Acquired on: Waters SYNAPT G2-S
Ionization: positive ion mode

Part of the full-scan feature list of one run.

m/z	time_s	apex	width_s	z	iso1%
700.524	625	3.9e2	8	-	-
635.494	625	3.7e2	18	-	-
838.660	625	3.1e2	11	-	-
121.040	625	3.0e2	56	-	-
414.270	625	2.9e2	12	-	-
746.546	625	2.8e2	8	-	-
570.422	625	2.2e2	9	-	-
165.114	625	2.1e2	9	-	-
565.566	626	9.6e2	11	1	43
950.797	626	8.4e2	10	-	-
1046.759	626	8.4e2	4	-	-
603.527	626	4.2e2	8	-	-
694.541	626	3.2e2	17	-	-
377.327	626	3.1e2	15	-	-
534.317	626	2.9e2	11	-	-
604.527	626	2.8e2	10	-	-
746.569	626	2.6e2	20	-	-
724.519	626	2.1e2	9	-	-
414.430	627	3.4e2	10	-	-
545.461	627	3.3e2	32	-	-
978.834	627	2.9e2	13	-	-
598.626	627	2.8e2	26	-	-
703.497	627	2.7e2	9	-	-
587.549	628	6.3e2	12	-	-
597.954	628	5.4e2	8	-	-
714.589	628	5.4e2	18	-	-
351.100	628	4.1e2	38	-	-
460.275	628	3.8e2	21	-	-
732.582	628	3.4e2	12	-	-
664.458	628	3.4e2	19	-	-
233.078	628	3.2e2	8	-	-
930.712	629	4.4e2	9	-	-
649.483	629	4.4e2	20	-	-
683.516	629	4.1e2	36	-	-
603.521	629	3.9e2	7	-	-
953.739	629	3.2e2	12	-	-
311.297	629	3.0e2	15	-	-
695.596	629	2.6e2	9	-	-
615.389	629	2.2e2	7	-	-
602.441	629	1.9e2	5	-	-
748.557	631	3.7e2	52	-	-
944.705	631	3.2e2	17	-	-
887.725	631	2.8e2	19	-	-
795.611	632	4.7e2	12	-	-
355.072	632	4.3e2	9	-	-
775.581	632	3.9e2	17	-	-
762.568	632	3.2e2	24	-	-
174.091	632	2.7e2	14	-	-
564.359	632	2.3e2	9	-	-
794.690	632	2.3e2	6	-	-
935.609	633	7.1e2	9	-	-
402.359	633	6.1e2	39	-	-
821.563	633	3.7e2	12	-	-
654.603	633	3.7e2	11	-	-
831.552	633	3.6e2	15	-	-
810.603	633	3.6e2	15	-	-
351.259	633	3.5e2	18	-	-
748.560	633	3.3e2	19	-	-
860.601	633	3.0e2	9	-	-
446.269	633	2.7e2	16	-	-
903.680	633	2.5e2	11	-	-
189.114	633	2.4e2	6	-	-
864.590	633	2.3e2	12	-	-
726.528	634	5.2e2	13	-	-
773.571	634	3.5e2	79	-	-
355.068	634	2.9e2	7	-	-
813.607	634	2.5e2	8	-	-
666.392	634	2.4e2	13	-	-
886.709	635	3.2e2	6	-	-
709.416	635	2.8e2	21	-	-
670.563	635	2.3e2	12	-	-
776.586	635	2.1e2	8	-	-
705.506	636	9.8e2	40	-	-
916.692	636	6.0e2	8	-	-
594.459	636	3.2e2	8	-	-
996.756	636	2.9e2	19	-	-
301.075	636	2.6e2	9	-	-
820.633	636	2.4e2	5	-	-
853.630	636	2.1e2	14	-	-
891.580	637	1.1e3	7	1	65
533.311	637	1.0e3	51	-	-
689.493	637	5.3e2	13	-	-
698.594	637	4.9e2	39	-	-
468.389	637	3.7e2	6	-	-
663.421	637	3.2e2	5	-	-
721.530	637	2.7e2	12	-	-
577.336	638	7.9e2	51	-	-
776.538	638	6.9e2	20	-	-
577.435	638	4.3e2	13	-	-
705.548	638	3.8e2	20	-	-
955.741	638	3.4e2	9	-	-
931.765	638	3.3e2	11	-	-
809.600	638	2.9e2	10	-	-
864.666	638	2.8e2	10	-	-
570.598	638	2.4e2	7	-	-
727.631	638	2.2e2	8	-	-
784.596	639	9.3e2	6	-	-
831.578	639	7.6e2	6	1	46
794.594	639	6.8e2	11	-	-
621.361	639	5.7e2	21	-	-
